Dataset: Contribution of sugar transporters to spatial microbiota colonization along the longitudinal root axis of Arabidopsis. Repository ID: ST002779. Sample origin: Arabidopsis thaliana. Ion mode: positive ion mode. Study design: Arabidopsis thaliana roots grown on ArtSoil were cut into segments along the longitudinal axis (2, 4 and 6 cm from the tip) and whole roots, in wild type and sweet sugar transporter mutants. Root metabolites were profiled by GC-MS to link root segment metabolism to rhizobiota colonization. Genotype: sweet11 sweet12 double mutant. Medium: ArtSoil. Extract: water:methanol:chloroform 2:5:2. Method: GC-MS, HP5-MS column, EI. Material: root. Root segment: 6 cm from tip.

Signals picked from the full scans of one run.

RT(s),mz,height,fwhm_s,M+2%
812,445.2,2.5e3,2,17
812,370.1,2.3e3,2,-
813,145.0,3.4e3,2,-
813,115.0,2.8e3,4,-
813,188.0,1.7e3,2,-
813,273.0,1.5e3,2,-
813,140.0,9.6e2,3,-
813,139.0,2.8e3,2,-
813,114.0,2.5e3,3,-
813,116.0,2.3e3,4,-
813,228.1,1.7e3,2,-
813,302.1,1.5e3,3,-
813,272.0,9.7e2,2,-
814,126.0,6.7e3,14,-
814,128.0,5.6e3,2,-
814,347.1,4.0e3,2,-
814,229.1,3.6e3,3,-
814,227.1,3.6e3,2,-
814,362.1,2.1e3,2,10
814,83.0,1.7e3,3,-
814,344.2,1.6e3,2,-
814,85.0,1.4e3,4,-
814,291.0,1.2e3,3,-
814,112.0,1.1e3,2,-
814,98.0,1.0e3,4,-
814,392.1,9.4e2,3,-
814,230.1,2.6e3,2,-
814,142.0,1.9e3,3,-
814,84.0,1.8e3,3,-
814,154.0,1.5e3,2,-
814,74.1,6.9e3,6,-
814,204.1,2.4e3,5,-
814,216.0,1.3e3,2,-
814,258.1,1.6e3,2,-
814,159.0,1.5e3,2,-
814,243.0,1.6e3,2,-
814,113.0,1.6e3,5,-
814,234.0,1.2e3,2,-
814,162.9,1.1e3,2,-
815,191.1,6.1e3,2,20
815,305.1,5.6e3,2,-
815,257.1,4.2e3,2,-
815,233.0,2.6e3,2,-
815,169.0,2.1e3,2,-
815,231.0,1.4e3,3,-
815,345.1,1.2e3,2,-
815,317.1,1.1e3,1,-
815,143.0,2.0e3,2,-
815,318.1,1.1e3,1,-
815,331.0,2.1e3,2,-
815,177.0,9.5e2,4,-
815,253.0,5.1e3,2,24
815,346.0,1.1e3,2,-
816,309.0,1.0e3,2,-
817,333.1,1.1e3,3,-
817,292.1,5.4e3,2,-
817,307.1,1.2e3,2,-
818,204.0,2.4e3,4,-
819,152.0,1.4e3,4,-
819,173.9,1.1e3,2,-
821,185.0,1.3e3,3,-
821,318.0,1.3e3,2,-
821,201.0,2.6e3,2,-
821,251.0,2.4e3,2,-
821,171.0,9.9e2,2,-
821,257.1,4.6e3,2,20
821,317.1,3.4e3,2,-
821,221.1,3.4e3,2,-
821,247.0,2.1e3,3,-
821,189.0,1.8e3,2,-
821,222.0,1.1e3,2,-
821,188.0,3.5e3,2,-
821,140.0,1.1e3,2,-
821,95.0,1.0e3,3,-
822,220.0,9.9e2,2,-
822,141.0,1.0e3,2,-
824,174.1,2.0e3,3,-
825,305.0,9.4e2,3,-
825,355.0,9.4e2,3,-
825,276.0,9.2e2,2,-
825,293.1,1.5e3,2,-
825,292.1,3.6e3,3,-
825,307.0,1.0e3,2,-
828,204.0,1.8e3,2,-
828,309.0,1.3e3,2,-
828,118.0,2.4e3,3,-
828,280.0,1.7e3,2,-
829,93.0,1.8e3,3,-
829,65.0,1.3e3,3,-
829,214.1,5.0e3,3,-
829,120.0,4.4e3,3,-
829,91.0,2.5e3,3,-
830,121.0,4.3e3,3,-
830,93.9,1.2e3,3,-
830,154.0,9.6e2,2,-
830,172.0,1.3e3,3,-
830,218.0,1.1e3,3,-
831,334.2,6.7e3,2,20
831,128.0,4.4e3,3,-
831,244.1,3.5e3,2,-
